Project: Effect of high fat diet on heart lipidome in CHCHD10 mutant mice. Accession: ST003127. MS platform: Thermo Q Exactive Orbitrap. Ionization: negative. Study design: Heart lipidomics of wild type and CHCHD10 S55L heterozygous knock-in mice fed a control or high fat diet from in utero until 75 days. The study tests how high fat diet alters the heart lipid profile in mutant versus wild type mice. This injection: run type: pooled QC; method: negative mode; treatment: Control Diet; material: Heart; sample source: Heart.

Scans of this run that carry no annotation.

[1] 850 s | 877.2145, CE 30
moz:816.545 intensity:42.6 | moz:329.241 intensity:24.0 | moz:328.237 intensity:50.2 | moz:327.232 intensity:45.6 | moz:284.247 intensity:27.1 | moz:283.243 intensity:17.8 | moz:281.240 intensity:33.3 | moz:280.237 intensity:92.3 | moz:279.233 intensity:100.0 | moz:223.028 intensity:18.2

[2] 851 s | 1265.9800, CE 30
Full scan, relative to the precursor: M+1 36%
moz:1119.105 intensity:98.3 | moz:843.714 intensity:94.9 | moz:731.093 intensity:84.9 | moz:704.130 intensity:100.0 | moz:56.902 intensity:73.8

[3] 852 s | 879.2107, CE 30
moz:619.988 intensity:25.5 | moz:280.237 intensity:34.5 | moz:250.153 intensity:21.8 | moz:224.029 intensity:30.4 | moz:223.029 intensity:100.0 | moz:179.087 intensity:20.7 | moz:165.041 intensity:77.2 | moz:149.010 intensity:23.4 | moz:144.163 intensity:19.7 | moz:91.022 intensity:82.4

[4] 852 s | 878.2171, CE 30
moz:817.545 intensity:46.7 | moz:329.239 intensity:35.8 | moz:328.236 intensity:64.7 | moz:327.233 intensity:34.5 | moz:284.247 intensity:34.6 | moz:281.240 intensity:48.7 | moz:280.236 intensity:100.0 | moz:279.233 intensity:83.5 | moz:223.028 intensity:40.0 | moz:91.022 intensity:29.1

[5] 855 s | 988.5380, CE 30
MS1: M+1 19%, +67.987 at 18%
moz:950.927 intensity:15.2 | moz:746.250 intensity:15.3 | moz:669.946 intensity:13.9 | moz:548.390 intensity:13.2 | moz:522.832 intensity:14.0 | moz:269.798 intensity:12.9 | moz:222.022 intensity:13.2 | moz:158.977 intensity:30.1 | moz:130.983 intensity:51.7 | moz:115.921 intensity:100.0

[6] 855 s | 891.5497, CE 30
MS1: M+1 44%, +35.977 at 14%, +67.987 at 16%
moz:61.988 intensity:100.0

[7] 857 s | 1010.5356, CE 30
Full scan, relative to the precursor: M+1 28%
moz:674.557 intensity:5.4 | moz:511.851 intensity:4.9 | moz:245.759 intensity:4.6 | moz:180.973 intensity:6.5 | moz:112.986 intensity:100.0 | moz:98.004 intensity:4.4 | moz:88.899 intensity:3.9

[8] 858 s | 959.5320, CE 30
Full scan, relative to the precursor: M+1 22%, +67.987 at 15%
moz:879.350 intensity:8.3 | moz:411.201 intensity:9.1 | moz:316.768 intensity:6.7 | moz:144.071 intensity:6.5 | moz:129.976 intensity:32.8 | moz:128.959 intensity:11.0 | moz:110.061 intensity:6.2 | moz:97.953 intensity:6.9 | moz:61.988 intensity:100.0 | moz:58.964 intensity:6.4

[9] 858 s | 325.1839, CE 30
moz:325.184 intensity:100.0 | moz:292.803 intensity:2.5 | moz:213.844 intensity:2.9 | moz:183.013 intensity:4.8 | moz:172.125 intensity:2.9 | moz:145.162 intensity:2.6 | moz:135.831 intensity:2.5 | moz:61.058 intensity:2.3

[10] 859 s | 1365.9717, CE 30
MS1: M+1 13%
moz:1148.274 intensity:100.0 | moz:589.987 intensity:76.1 | moz:450.163 intensity:75.3 | moz:355.088 intensity:72.4 | moz:275.068 intensity:75.8 | moz:267.275 intensity:76.0 | moz:242.287 intensity:68.5 | moz:183.079 intensity:79.2 | moz:158.193 intensity:66.4

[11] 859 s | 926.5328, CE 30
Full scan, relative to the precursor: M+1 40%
moz:858.521 intensity:19.8 | moz:715.093 intensity:6.0 | moz:691.378 intensity:6.3 | moz:354.770 intensity:5.8 | moz:303.233 intensity:7.9 | moz:276.769 intensity:5.6 | moz:240.295 intensity:6.4 | moz:96.969 intensity:100.0 | moz:96.960 intensity:31.1 | moz:78.959 intensity:34.6

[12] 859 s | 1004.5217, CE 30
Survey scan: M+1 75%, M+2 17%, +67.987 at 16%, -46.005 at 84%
moz:174.956 intensity:100.0 | moz:146.961 intensity:51.7 | moz:137.928 intensity:3.4 | moz:122.110 intensity:3.6

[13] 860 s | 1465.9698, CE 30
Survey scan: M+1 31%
moz:1130.378 intensity:82.5 | moz:1114.101 intensity:87.1 | moz:1070.246 intensity:74.3 | moz:966.171 intensity:78.4 | moz:957.432 intensity:75.1 | moz:795.589 intensity:83.6 | moz:575.210 intensity:100.0 | moz:392.866 intensity:78.4 | moz:390.374 intensity:78.5 | moz:350.207 intensity:75.5

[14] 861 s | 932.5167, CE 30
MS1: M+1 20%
moz:712.924 intensity:12.6 | moz:371.152 intensity:11.2 | moz:175.857 intensity:10.9 | moz:102.957 intensity:100.0 | moz:90.048 intensity:10.6

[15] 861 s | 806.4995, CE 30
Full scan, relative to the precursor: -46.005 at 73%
moz:719.465 intensity:8.0 | moz:409.236 intensity:11.0 | moz:391.224 intensity:20.4 | moz:255.233 intensity:100.0 | moz:152.996 intensity:40.9 | moz:104.053 intensity:6.2 | moz:78.959 intensity:8.9

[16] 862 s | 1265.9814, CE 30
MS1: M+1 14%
moz:1121.407 intensity:100.0 | moz:806.092 intensity:94.4 | moz:758.228 intensity:90.5 | moz:371.974 intensity:76.5 | moz:322.662 intensity:90.8 | moz:294.003 intensity:80.9 | moz:194.071 intensity:74.3 | moz:83.019 intensity:62.1 | moz:72.093 intensity:73.4

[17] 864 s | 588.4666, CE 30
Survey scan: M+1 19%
moz:588.467 intensity:100.0 | moz:582.157 intensity:3.1 | moz:413.196 intensity:3.0 | moz:153.101 intensity:2.5 | moz:130.981 intensity:2.4 | moz:80.965 intensity:2.8 | moz:63.048 intensity:2.3

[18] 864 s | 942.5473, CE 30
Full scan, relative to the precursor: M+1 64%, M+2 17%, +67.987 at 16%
moz:857.514 intensity:3.1 | moz:303.232 intensity:6.0 | moz:255.233 intensity:7.7 | moz:241.012 intensity:3.1 | moz:152.996 intensity:2.4 | moz:112.986 intensity:100.0

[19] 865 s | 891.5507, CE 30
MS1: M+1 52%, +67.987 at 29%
moz:840.702 intensity:2.7 | moz:756.781 intensity:2.5 | moz:555.384 intensity:2.3 | moz:153.840 intensity:2.4 | moz:112.986 intensity:2.9 | moz:73.078 intensity:2.1 | moz:61.988 intensity:100.0

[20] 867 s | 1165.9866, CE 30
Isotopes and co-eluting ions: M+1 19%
moz:1146.570 intensity:100.0 | moz:958.644 intensity:88.7 | moz:747.194 intensity:94.0 | moz:159.886 intensity:76.7

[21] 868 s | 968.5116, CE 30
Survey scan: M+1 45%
moz:884.538 intensity:53.2 | moz:883.531 intensity:75.4 | moz:737.820 intensity:56.2 | moz:551.054 intensity:55.6 | moz:519.274 intensity:54.5 | moz:303.233 intensity:75.3 | moz:281.249 intensity:100.0 | moz:275.112 intensity:50.5 | moz:241.013 intensity:82.7 | moz:193.069 intensity:51.6

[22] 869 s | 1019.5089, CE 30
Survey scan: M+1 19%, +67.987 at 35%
moz:1002.907 intensity:34.0 | moz:883.539 intensity:27.1 | moz:638.518 intensity:29.7 | moz:303.234 intensity:53.4 | moz:281.249 intensity:100.0 | moz:241.012 intensity:46.6 | moz:223.942 intensity:25.4 | moz:152.996 intensity:28.3 | moz:78.959 intensity:28.2

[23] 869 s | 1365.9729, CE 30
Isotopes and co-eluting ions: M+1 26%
moz:544.285 intensity:100.0 | moz:250.196 intensity:98.7 | moz:209.088 intensity:87.7 | moz:52.048 intensity:75.4

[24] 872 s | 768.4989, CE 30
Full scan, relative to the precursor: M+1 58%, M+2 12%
moz:747.183 intensity:48.6 | moz:613.010 intensity:47.4 | moz:477.774 intensity:46.4 | moz:327.232 intensity:100.0 | moz:283.241 intensity:49.5

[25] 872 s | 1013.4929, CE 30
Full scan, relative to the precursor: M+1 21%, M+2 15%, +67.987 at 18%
moz:763.013 intensity:27.8 | moz:417.011 intensity:100.0 | moz:399.002 intensity:35.7 | moz:371.007 intensity:52.9 | moz:199.249 intensity:21.2 | moz:180.922 intensity:25.2

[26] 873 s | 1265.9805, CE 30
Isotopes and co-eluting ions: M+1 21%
moz:970.728 intensity:94.3 | moz:967.981 intensity:100.0 | moz:635.910 intensity:92.4 | moz:359.429 intensity:92.4 | moz:223.271 intensity:75.6

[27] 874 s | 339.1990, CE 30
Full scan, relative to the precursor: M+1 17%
moz:339.200 intensity:100.0 | moz:183.013 intensity:4.2 | moz:167.122 intensity:2.5 | moz:150.321 intensity:2.5 | moz:109.385 intensity:2.8 | moz:95.207 intensity:2.4 | moz:62.533 intensity:2.3 | moz:62.333 intensity:2.3 | moz:60.116 intensity:1.9

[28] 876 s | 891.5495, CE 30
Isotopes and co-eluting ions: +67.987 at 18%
moz:836.824 intensity:9.7 | moz:408.461 intensity:6.8 | moz:393.014 intensity:6.8 | moz:389.183 intensity:6.6 | moz:340.851 intensity:7.1 | moz:178.819 intensity:6.3 | moz:139.954 intensity:6.0 | moz:61.988 intensity:100.0

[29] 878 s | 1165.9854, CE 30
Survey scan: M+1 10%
moz:1088.986 intensity:80.5 | moz:978.532 intensity:100.0 | moz:841.837 intensity:77.7 | moz:773.213 intensity:73.9 | moz:608.781 intensity:74.9 | moz:513.979 intensity:76.0 | moz:470.150 intensity:75.6 | moz:413.294 intensity:79.5 | moz:154.107 intensity:72.1 | moz:140.868 intensity:76.3

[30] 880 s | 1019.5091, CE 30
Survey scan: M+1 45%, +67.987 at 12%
moz:883.523 intensity:25.7 | moz:867.447 intensity:20.4 | moz:281.249 intensity:100.0 | moz:241.013 intensity:21.5 | moz:152.996 intensity:25.4 | moz:67.948 intensity:17.2 | moz:54.082 intensity:13.5 | moz:53.938 intensity:14.8

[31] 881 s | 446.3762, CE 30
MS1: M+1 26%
moz:446.377 intensity:100.0 | moz:402.381 intensity:2.9 | moz:363.858 intensity:2.8 | moz:242.202 intensity:3.0 | moz:163.076 intensity:14.7 | moz:110.867 intensity:2.3 | moz:72.991 intensity:2.1

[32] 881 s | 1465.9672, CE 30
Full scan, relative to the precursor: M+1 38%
moz:671.596 intensity:86.0 | moz:660.638 intensity:100.0 | moz:172.133 intensity:90.7 | moz:104.126 intensity:77.5 | moz:55.979 intensity:62.3

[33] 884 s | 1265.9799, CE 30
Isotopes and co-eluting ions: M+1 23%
moz:1168.539 intensity:93.0 | moz:1132.892 intensity:95.1 | moz:1081.351 intensity:83.3 | moz:874.280 intensity:89.4 | moz:747.932 intensity:100.0 | moz:259.068 intensity:89.4 | moz:208.858 intensity:80.3 | moz:155.991 intensity:70.4 | moz:66.900 intensity:62.1

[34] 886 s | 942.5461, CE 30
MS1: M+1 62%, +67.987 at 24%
moz:370.246 intensity:10.1 | moz:358.410 intensity:9.5 | moz:112.985 intensity:100.0 | moz:97.973 intensity:9.3 | moz:71.086 intensity:8.6

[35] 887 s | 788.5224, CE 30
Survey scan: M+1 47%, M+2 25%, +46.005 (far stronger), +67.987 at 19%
moz:522.206 intensity:60.1 | moz:478.290 intensity:77.5 | moz:428.109 intensity:62.3 | moz:327.233 intensity:100.0 | moz:293.089 intensity:56.3 | moz:290.884 intensity:54.9 | moz:289.225 intensity:56.3 | moz:252.099 intensity:59.4 | moz:141.926 intensity:54.8

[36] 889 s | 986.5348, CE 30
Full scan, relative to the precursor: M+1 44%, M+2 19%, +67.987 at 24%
moz:838.453 intensity:9.0 | moz:826.380 intensity:7.7 | moz:631.057 intensity:7.7 | moz:112.986 intensity:100.0 | moz:103.963 intensity:6.7 | moz:78.061 intensity:6.4 | moz:72.940 intensity:5.2

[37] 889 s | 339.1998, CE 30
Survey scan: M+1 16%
moz:339.200 intensity:100.0 | moz:271.484 intensity:3.1 | moz:183.677 intensity:3.1 | moz:183.012 intensity:3.1 | moz:134.574 intensity:2.8 | moz:125.202 intensity:2.7 | moz:109.393 intensity:2.5 | moz:91.808 intensity:2.7 | moz:78.619 intensity:3.2 | moz:74.857 intensity:2.5

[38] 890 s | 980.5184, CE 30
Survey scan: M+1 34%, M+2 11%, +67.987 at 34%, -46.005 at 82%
moz:809.869 intensity:13.3 | moz:408.466 intensity:11.2 | moz:334.046 intensity:11.1 | moz:238.852 intensity:9.8 | moz:186.784 intensity:8.8 | moz:174.956 intensity:100.0 | moz:146.961 intensity:68.7 | moz:92.031 intensity:9.0

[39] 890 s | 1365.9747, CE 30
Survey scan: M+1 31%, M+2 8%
moz:1261.024 intensity:72.1 | moz:1260.682 intensity:100.0 | moz:576.840 intensity:64.3 | moz:547.160 intensity:66.2 | moz:53.957 intensity:47.9

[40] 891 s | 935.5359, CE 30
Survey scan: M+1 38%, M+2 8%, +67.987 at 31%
moz:546.600 intensity:7.9 | moz:520.966 intensity:8.7 | moz:455.204 intensity:8.4 | moz:269.869 intensity:8.0 | moz:129.976 intensity:36.7 | moz:61.988 intensity:100.0

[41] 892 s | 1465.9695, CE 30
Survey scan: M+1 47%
moz:1315.418 intensity:94.2 | moz:633.733 intensity:97.3 | moz:383.087 intensity:100.0 | moz:360.063 intensity:82.4 | moz:271.135 intensity:87.8 | moz:241.073 intensity:93.6 | moz:186.952 intensity:94.9 | moz:157.829 intensity:86.1 | moz:109.052 intensity:80.5

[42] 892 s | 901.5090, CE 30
moz:841.553 intensity:32.7 | moz:833.516 intensity:27.3 | moz:328.237 intensity:34.5 | moz:327.233 intensity:62.6 | moz:306.252 intensity:56.3 | moz:305.249 intensity:100.0 | moz:279.234 intensity:42.0 | moz:255.233 intensity:31.7 | moz:241.011 intensity:18.1 | moz:78.959 intensity:32.2

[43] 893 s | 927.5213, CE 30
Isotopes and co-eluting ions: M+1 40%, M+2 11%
moz:859.535 intensity:90.3 | moz:475.117 intensity:13.0 | moz:373.081 intensity:11.5 | moz:281.248 intensity:100.0 | moz:279.232 intensity:97.4 | moz:241.012 intensity:46.6 | moz:223.001 intensity:11.5 | moz:152.995 intensity:16.9 | moz:96.969 intensity:15.5 | moz:78.959 intensity:14.5

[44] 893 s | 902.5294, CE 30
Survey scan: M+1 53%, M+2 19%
moz:522.843 intensity:7.7 | moz:306.252 intensity:10.9 | moz:305.248 intensity:11.5 | moz:139.901 intensity:7.0 | moz:121.941 intensity:6.8 | moz:96.970 intensity:100.0 | moz:96.960 intensity:38.3 | moz:78.959 intensity:36.0

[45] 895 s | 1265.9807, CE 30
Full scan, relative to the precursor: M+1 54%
moz:1152.968 intensity:83.4 | moz:1095.790 intensity:100.0 | moz:697.081 intensity:95.6 | moz:484.978 intensity:87.3 | moz:430.768 intensity:72.0 | moz:193.784 intensity:70.3 | moz:86.022 intensity:60.5 | moz:65.957 intensity:57.6 | moz:55.011 intensity:52.8

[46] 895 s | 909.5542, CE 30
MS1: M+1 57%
moz:816.884 intensity:25.1 | moz:746.249 intensity:25.8 | moz:308.333 intensity:23.2 | moz:307.264 intensity:89.5 | moz:303.232 intensity:40.9 | moz:286.225 intensity:26.2 | moz:241.012 intensity:37.4 | moz:152.996 intensity:23.1 | moz:102.957 intensity:100.0 | moz:74.086 intensity:21.6

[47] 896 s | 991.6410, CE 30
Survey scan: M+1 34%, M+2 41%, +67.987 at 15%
moz:744.360 intensity:9.5 | moz:650.134 intensity:9.9 | moz:557.722 intensity:9.8 | moz:425.745 intensity:9.7 | moz:312.707 intensity:9.4 | moz:186.077 intensity:100.0 | moz:170.125 intensity:9.1 | moz:85.994 intensity:8.0

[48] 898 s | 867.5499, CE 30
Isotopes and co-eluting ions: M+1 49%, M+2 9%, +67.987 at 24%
moz:815.052 intensity:2.4 | moz:544.731 intensity:2.1 | moz:489.084 intensity:2.3 | moz:409.469 intensity:2.1 | moz:395.209 intensity:2.1 | moz:339.351 intensity:2.3 | moz:303.231 intensity:2.1 | moz:61.988 intensity:100.0

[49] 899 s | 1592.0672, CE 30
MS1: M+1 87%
moz:1584.431 intensity:17.7 | moz:1209.709 intensity:17.0 | moz:786.516 intensity:20.9 | moz:514.030 intensity:15.6 | moz:327.235 intensity:24.6 | moz:318.052 intensity:18.2 | moz:279.233 intensity:100.0 | moz:269.659 intensity:15.8 | moz:96.935 intensity:14.5 | moz:85.586 intensity:14.3

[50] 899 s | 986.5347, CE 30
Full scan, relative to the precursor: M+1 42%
moz:917.417 intensity:6.8 | moz:917.191 intensity:7.8 | moz:733.667 intensity:8.2 | moz:623.708 intensity:7.4 | moz:559.151 intensity:7.2 | moz:192.112 intensity:6.7 | moz:112.986 intensity:100.0 | moz:65.902 intensity:5.3

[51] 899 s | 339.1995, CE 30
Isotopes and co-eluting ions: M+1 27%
moz:339.200 intensity:100.0 | moz:183.013 intensity:5.4 | moz:162.098 intensity:3.2 | moz:162.060 intensity:3.7 | moz:160.012 intensity:3.6 | moz:120.100 intensity:2.9 | moz:75.090 intensity:2.9

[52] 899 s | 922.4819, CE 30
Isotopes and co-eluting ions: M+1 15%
moz:835.023 intensity:61.6 | moz:786.513 intensity:65.0 | moz:492.856 intensity:45.9 | moz:327.231 intensity:81.4 | moz:279.233 intensity:100.0 | moz:93.982 intensity:41.3 | moz:87.052 intensity:39.5

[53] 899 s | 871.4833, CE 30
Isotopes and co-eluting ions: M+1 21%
moz:437.512 intensity:26.7 | moz:370.833 intensity:22.7 | moz:319.742 intensity:25.8 | moz:279.233 intensity:82.5 | moz:61.988 intensity:100.0

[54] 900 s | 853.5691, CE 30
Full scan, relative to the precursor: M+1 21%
moz:793.545 intensity:44.4 | moz:786.504 intensity:17.6 | moz:327.232 intensity:14.6 | moz:305.239 intensity:55.5 | moz:304.237 intensity:85.8 | moz:303.233 intensity:37.1 | moz:281.239 intensity:40.0 | moz:280.236 intensity:74.9 | moz:279.233 intensity:100.0 | moz:78.959 intensity:11.9

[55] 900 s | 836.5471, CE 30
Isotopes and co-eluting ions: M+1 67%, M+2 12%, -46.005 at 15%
moz:754.205 intensity:23.7 | moz:697.181 intensity:23.7 | moz:333.386 intensity:18.8 | moz:327.233 intensity:66.7 | moz:271.267 intensity:19.5 | moz:243.933 intensity:18.4 | moz:241.217 intensity:100.0 | moz:77.074 intensity:19.6 | moz:70.057 intensity:15.6 | moz:69.939 intensity:18.2

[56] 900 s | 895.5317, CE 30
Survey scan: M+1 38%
moz:895.541 intensity:59.8 | moz:269.250 intensity:100.0 | moz:241.011 intensity:71.7 | moz:214.866 intensity:43.2 | moz:125.109 intensity:44.0 | moz:89.025 intensity:49.5

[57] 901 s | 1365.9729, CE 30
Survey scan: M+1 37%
moz:1042.693 intensity:100.0 | moz:774.973 intensity:81.2 | moz:575.491 intensity:87.1 | moz:470.405 intensity:87.0 | moz:214.749 intensity:74.9 | moz:114.002 intensity:70.4 | moz:103.115 intensity:78.5 | moz:67.001 intensity:71.6

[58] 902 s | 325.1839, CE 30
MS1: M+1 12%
moz:325.185 intensity:100.0 | moz:211.020 intensity:2.3 | moz:199.816 intensity:2.1 | moz:183.012 intensity:4.8 | moz:109.988 intensity:2.0

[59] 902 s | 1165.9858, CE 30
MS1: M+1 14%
moz:378.145 intensity:93.9 | moz:373.959 intensity:100.0 | moz:366.191 intensity:86.7 | moz:328.714 intensity:89.2 | moz:231.098 intensity:91.5 | moz:164.097 intensity:83.3 | moz:163.892 intensity:88.8 | moz:91.901 intensity:82.4 | moz:54.002 intensity:83.5

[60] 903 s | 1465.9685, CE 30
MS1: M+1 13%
moz:445.532 intensity:93.9 | moz:154.984 intensity:100.0 | moz:131.165 intensity:74.5 | moz:73.893 intensity:68.1 | moz:55.946 intensity:63.0 | moz:51.901 intensity:73.5

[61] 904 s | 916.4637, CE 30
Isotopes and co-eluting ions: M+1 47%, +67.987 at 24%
moz:916.467 intensity:99.4 | moz:634.621 intensity:60.6 | moz:561.328 intensity:61.1 | moz:457.189 intensity:76.0 | moz:399.162 intensity:62.4 | moz:293.047 intensity:59.7 | moz:279.993 intensity:62.3 | moz:279.234 intensity:100.0 | moz:266.179 intensity:60.2 | moz:164.928 intensity:96.8

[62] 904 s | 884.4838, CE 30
moz:327.234 intensity:28.8 | moz:304.237 intensity:31.8 | moz:303.233 intensity:48.7 | moz:282.253 intensity:40.6 | moz:281.249 intensity:100.0 | moz:279.234 intensity:33.9 | moz:241.012 intensity:74.1 | moz:152.996 intensity:15.1 | moz:96.960 intensity:54.7 | moz:78.959 intensity:55.8

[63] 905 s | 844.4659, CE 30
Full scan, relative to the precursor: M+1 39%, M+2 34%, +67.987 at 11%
moz:529.475 intensity:21.5 | moz:511.563 intensity:21.5 | moz:465.895 intensity:23.8 | moz:396.724 intensity:20.6 | moz:327.232 intensity:27.2 | moz:279.233 intensity:100.0 | moz:233.003 intensity:19.1 | moz:67.026 intensity:18.9

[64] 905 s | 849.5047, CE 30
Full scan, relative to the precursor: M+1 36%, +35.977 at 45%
moz:790.533 intensity:22.2 | moz:786.503 intensity:8.4 | moz:447.735 intensity:5.3 | moz:339.377 intensity:5.7 | moz:327.234 intensity:24.3 | moz:303.233 intensity:84.3 | moz:279.233 intensity:100.0 | moz:194.936 intensity:5.2 | moz:78.959 intensity:6.2 | moz:75.938 intensity:5.0

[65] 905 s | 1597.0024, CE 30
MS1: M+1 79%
moz:457.071 intensity:34.7 | moz:327.232 intensity:37.4 | moz:301.282 intensity:34.9 | moz:279.232 intensity:43.2 | moz:167.480 intensity:34.2 | moz:149.134 intensity:33.0 | moz:91.810 intensity:100.0 | moz:91.804 intensity:52.0 | moz:78.963 intensity:27.0 | moz:67.592 intensity:22.6

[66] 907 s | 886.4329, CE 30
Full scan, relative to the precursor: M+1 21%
moz:542.203 intensity:56.4 | moz:471.984 intensity:48.1 | moz:412.456 intensity:56.2 | moz:279.232 intensity:74.3 | moz:246.063 intensity:48.6 | moz:216.234 intensity:50.0 | moz:96.960 intensity:85.4 | moz:78.959 intensity:100.0 | moz:55.910 intensity:37.1 | moz:53.996 intensity:40.4

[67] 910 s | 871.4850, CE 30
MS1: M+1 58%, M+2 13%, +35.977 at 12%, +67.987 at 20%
moz:871.480 intensity:21.8 | moz:867.257 intensity:10.6 | moz:786.505 intensity:17.6 | moz:548.168 intensity:10.7 | moz:327.233 intensity:70.7 | moz:303.232 intensity:11.1 | moz:283.242 intensity:15.9 | moz:279.233 intensity:100.0 | moz:140.012 intensity:11.0 | moz:61.988 intensity:93.6

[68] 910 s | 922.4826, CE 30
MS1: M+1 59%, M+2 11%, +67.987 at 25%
moz:786.508 intensity:79.7 | moz:668.962 intensity:11.6 | moz:341.838 intensity:9.4 | moz:335.033 intensity:9.4 | moz:327.232 intensity:58.3 | moz:283.242 intensity:14.3 | moz:279.233 intensity:100.0 | moz:264.710 intensity:9.8 | moz:245.846 intensity:9.8 | moz:156.922 intensity:9.2

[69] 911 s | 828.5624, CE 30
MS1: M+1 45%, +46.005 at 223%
moz:828.552 intensity:63.9 | moz:629.507 intensity:15.0 | moz:377.205 intensity:15.5 | moz:288.293 intensity:100.0 | moz:280.236 intensity:45.6 | moz:279.233 intensity:47.8 | moz:241.218 intensity:97.9 | moz:241.012 intensity:73.3 | moz:164.822 intensity:12.6 | moz:78.959 intensity:23.7

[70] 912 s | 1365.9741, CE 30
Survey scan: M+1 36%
moz:958.735 intensity:84.2 | moz:716.256 intensity:80.8 | moz:645.535 intensity:100.0 | moz:612.320 intensity:67.7 | moz:392.303 intensity:77.0 | moz:318.869 intensity:69.5 | moz:235.200 intensity:67.1 | moz:124.898 intensity:61.8 | moz:60.015 intensity:57.9

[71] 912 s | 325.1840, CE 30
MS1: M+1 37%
moz:325.184 intensity:100.0 | moz:304.982 intensity:1.7 | moz:274.216 intensity:2.1 | moz:196.082 intensity:2.0 | moz:185.836 intensity:1.7 | moz:183.012 intensity:8.0 | moz:152.815 intensity:1.9 | moz:59.943 intensity:1.5

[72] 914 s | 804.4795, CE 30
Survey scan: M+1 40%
moz:750.016 intensity:10.7 | moz:736.486 intensity:21.4 | moz:478.446 intensity:10.5 | moz:474.913 intensity:10.1 | moz:347.710 intensity:8.9 | moz:344.911 intensity:9.4 | moz:303.234 intensity:100.0 | moz:280.236 intensity:9.8 | moz:253.217 intensity:54.9 | moz:59.013 intensity:7.8

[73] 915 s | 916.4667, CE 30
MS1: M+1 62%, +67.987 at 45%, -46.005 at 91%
moz:279.233 intensity:100.0 | moz:228.106 intensity:75.7 | moz:153.201 intensity:83.8 | moz:92.872 intensity:64.8 | moz:60.040 intensity:62.3

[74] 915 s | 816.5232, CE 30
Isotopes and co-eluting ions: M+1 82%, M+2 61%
moz:797.235 intensity:7.5 | moz:766.533 intensity:10.2 | moz:401.245 intensity:38.9 | moz:339.672 intensity:6.6 | moz:326.319 intensity:7.5 | moz:279.233 intensity:100.0 | moz:265.252 intensity:18.5 | moz:155.906 intensity:7.0 | moz:149.073 intensity:5.8 | moz:78.959 intensity:14.3

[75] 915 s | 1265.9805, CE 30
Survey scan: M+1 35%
moz:1150.613 intensity:92.6 | moz:653.433 intensity:100.0 | moz:372.985 intensity:77.0 | moz:86.018 intensity:72.5

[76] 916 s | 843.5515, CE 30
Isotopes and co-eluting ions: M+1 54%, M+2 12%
moz:756.833 intensity:6.2 | moz:694.650 intensity:5.5 | moz:493.866 intensity:5.4 | moz:309.354 intensity:5.1 | moz:300.265 intensity:4.8 | moz:279.230 intensity:7.6 | moz:207.830 intensity:4.5 | moz:69.897 intensity:4.2 | moz:61.988 intensity:100.0

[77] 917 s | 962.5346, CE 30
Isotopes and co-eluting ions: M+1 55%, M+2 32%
moz:890.207 intensity:9.8 | moz:634.907 intensity:10.5 | moz:209.941 intensity:9.5 | moz:163.138 intensity:8.6 | moz:112.985 intensity:100.0

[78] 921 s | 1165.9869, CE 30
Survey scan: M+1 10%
moz:541.773 intensity:97.2 | moz:489.578 intensity:100.0 | moz:401.773 intensity:95.7 | moz:385.243 intensity:96.5 | moz:358.733 intensity:99.5 | moz:255.044 intensity:87.5 | moz:78.906 intensity:78.8

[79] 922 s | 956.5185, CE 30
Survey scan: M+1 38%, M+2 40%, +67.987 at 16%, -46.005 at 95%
moz:613.917 intensity:6.0 | moz:174.956 intensity:100.0 | moz:150.089 intensity:5.9 | moz:146.962 intensity:49.2 | moz:82.940 intensity:5.8

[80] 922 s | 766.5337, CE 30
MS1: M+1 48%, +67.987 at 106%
moz:552.675 intensity:7.1 | moz:506.359 intensity:7.2 | moz:371.266 intensity:7.9 | moz:369.067 intensity:7.2 | moz:279.233 intensity:100.0 | moz:84.041 intensity:6.0 | moz:74.878 intensity:6.2 | moz:59.902 intensity:5.6

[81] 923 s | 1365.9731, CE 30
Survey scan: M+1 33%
moz:437.701 intensity:100.0 | moz:288.830 intensity:88.4 | moz:88.941 intensity:83.2 | moz:65.016 intensity:70.9 | moz:54.898 intensity:69.6

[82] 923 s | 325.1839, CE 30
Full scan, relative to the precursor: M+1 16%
moz:325.184 intensity:100.0 | moz:211.594 intensity:1.8 | moz:183.012 intensity:3.8 | moz:130.706 intensity:2.2 | moz:127.795 intensity:1.9 | moz:78.522 intensity:1.6 | moz:78.133 intensity:1.6 | moz:75.252 intensity:1.9 | moz:53.468 intensity:1.6

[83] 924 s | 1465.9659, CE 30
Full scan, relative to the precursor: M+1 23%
moz:1109.385 intensity:100.0 | moz:791.892 intensity:82.8 | moz:670.951 intensity:72.9 | moz:352.681 intensity:79.5 | moz:185.790 intensity:66.7

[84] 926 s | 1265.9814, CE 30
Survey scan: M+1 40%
moz:899.933 intensity:100.0 | moz:795.905 intensity:99.8 | moz:774.394 intensity:81.1 | moz:541.021 intensity:92.6 | moz:202.883 intensity:84.9 | moz:119.945 intensity:81.0 | moz:74.072 intensity:77.7

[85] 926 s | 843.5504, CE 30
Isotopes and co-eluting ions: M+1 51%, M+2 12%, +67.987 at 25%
moz:615.261 intensity:2.6 | moz:279.233 intensity:22.7 | moz:255.232 intensity:3.5 | moz:198.216 intensity:2.5 | moz:148.005 intensity:2.6 | moz:96.960 intensity:6.1 | moz:61.988 intensity:100.0

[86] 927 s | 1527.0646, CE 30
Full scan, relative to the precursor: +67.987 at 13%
moz:969.763 intensity:12.6 | moz:749.574 intensity:10.7 | moz:746.511 intensity:20.3 | moz:745.500 intensity:14.5 | moz:280.235 intensity:11.1 | moz:279.234 intensity:100.0 | moz:255.232 intensity:38.0 | moz:190.671 intensity:8.7 | moz:92.959 intensity:9.5 | moz:91.809 intensity:40.8

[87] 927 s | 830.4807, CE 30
moz:289.296 intensity:67.0 | moz:288.292 intensity:84.1 | moz:280.237 intensity:22.5 | moz:279.232 intensity:72.3 | moz:255.232 intensity:25.0 | moz:242.221 intensity:62.1 | moz:241.217 intensity:100.0 | moz:241.012 intensity:74.6 | moz:152.996 intensity:47.4 | moz:78.959 intensity:35.7

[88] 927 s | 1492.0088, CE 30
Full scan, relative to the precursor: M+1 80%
moz:745.502 intensity:15.6 | moz:279.233 intensity:100.0 | moz:255.234 intensity:18.0 | moz:193.990 intensity:6.7 | moz:171.205 intensity:8.5 | moz:140.950 intensity:6.9

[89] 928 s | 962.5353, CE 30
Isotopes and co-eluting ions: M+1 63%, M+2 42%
moz:768.155 intensity:12.5 | moz:767.402 intensity:12.3 | moz:716.815 intensity:12.5 | moz:633.681 intensity:12.0 | moz:354.918 intensity:12.6 | moz:307.049 intensity:11.1 | moz:208.915 intensity:10.0 | moz:112.986 intensity:100.0 | moz:52.950 intensity:7.8

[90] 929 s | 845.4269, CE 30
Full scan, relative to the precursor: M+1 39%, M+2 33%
moz:845.432 intensity:27.6 | moz:296.120 intensity:13.6 | moz:279.233 intensity:31.6 | moz:255.234 intensity:27.3 | moz:142.113 intensity:13.9 | moz:78.959 intensity:23.2 | moz:71.900 intensity:13.8 | moz:61.988 intensity:100.0 | moz:58.089 intensity:11.7

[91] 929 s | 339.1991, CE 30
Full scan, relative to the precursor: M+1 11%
moz:339.200 intensity:100.0 | moz:183.013 intensity:5.3 | moz:181.935 intensity:2.5 | moz:67.889 intensity:2.5 | moz:50.933 intensity:1.9

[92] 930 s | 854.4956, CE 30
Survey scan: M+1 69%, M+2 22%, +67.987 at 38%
moz:786.513 intensity:28.6 | moz:583.608 intensity:21.3 | moz:402.444 intensity:16.9 | moz:327.233 intensity:61.0 | moz:288.003 intensity:18.8 | moz:279.234 intensity:100.0 | moz:188.228 intensity:18.4 | moz:141.981 intensity:18.9 | moz:94.015 intensity:16.1

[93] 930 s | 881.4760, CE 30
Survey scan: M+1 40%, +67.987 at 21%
moz:745.499 intensity:37.0 | moz:523.953 intensity:6.1 | moz:482.808 intensity:6.8 | moz:428.845 intensity:6.2 | moz:279.234 intensity:100.0 | moz:255.233 intensity:28.7 | moz:136.950 intensity:6.1 | moz:96.915 intensity:4.6

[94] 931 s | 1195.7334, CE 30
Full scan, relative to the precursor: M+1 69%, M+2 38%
moz:629.613 intensity:52.9 | moz:588.253 intensity:54.5 | moz:306.082 intensity:78.9 | moz:239.968 intensity:45.2 | moz:236.764 intensity:42.8 | moz:202.828 intensity:40.3 | moz:138.001 intensity:39.6 | moz:113.025 intensity:52.1 | moz:87.009 intensity:100.0 | moz:74.025 intensity:47.0

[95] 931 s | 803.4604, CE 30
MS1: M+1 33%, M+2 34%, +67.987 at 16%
moz:745.502 intensity:17.0 | moz:714.529 intensity:10.7 | moz:284.253 intensity:10.1 | moz:279.234 intensity:100.0 | moz:255.233 intensity:42.9 | moz:152.819 intensity:8.9 | moz:113.086 intensity:9.5 | moz:103.851 intensity:9.5

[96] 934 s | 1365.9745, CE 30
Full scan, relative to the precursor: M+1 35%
moz:997.831 intensity:100.0 | moz:592.263 intensity:96.2 | moz:528.316 intensity:97.6 | moz:225.162 intensity:73.2 | moz:185.010 intensity:76.8 | moz:54.025 intensity:53.0

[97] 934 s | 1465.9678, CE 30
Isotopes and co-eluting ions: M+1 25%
moz:1411.436 intensity:92.9 | moz:1234.630 intensity:100.0 | moz:943.378 intensity:76.9 | moz:674.309 intensity:79.4 | moz:370.029 intensity:66.2 | moz:325.184 intensity:79.2 | moz:279.232 intensity:84.4 | moz:250.780 intensity:78.6 | moz:50.914 intensity:55.2

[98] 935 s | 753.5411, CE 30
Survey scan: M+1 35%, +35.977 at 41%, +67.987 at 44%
moz:753.546 intensity:6.8 | moz:666.509 intensity:38.4 | moz:553.193 intensity:4.9 | moz:550.894 intensity:5.7 | moz:377.208 intensity:28.6 | moz:329.220 intensity:5.7 | moz:288.293 intensity:52.0 | moz:241.217 intensity:100.0 | moz:152.996 intensity:47.3 | moz:78.959 intensity:32.8

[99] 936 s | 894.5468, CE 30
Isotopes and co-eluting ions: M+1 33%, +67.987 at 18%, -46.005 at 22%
moz:852.907 intensity:7.6 | moz:467.005 intensity:5.3 | moz:112.985 intensity:100.0 | moz:61.988 intensity:7.1

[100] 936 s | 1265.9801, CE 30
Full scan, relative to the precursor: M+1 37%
moz:349.996 intensity:100.0 | moz:298.776 intensity:97.3 | moz:222.064 intensity:94.2 | moz:122.978 intensity:88.1
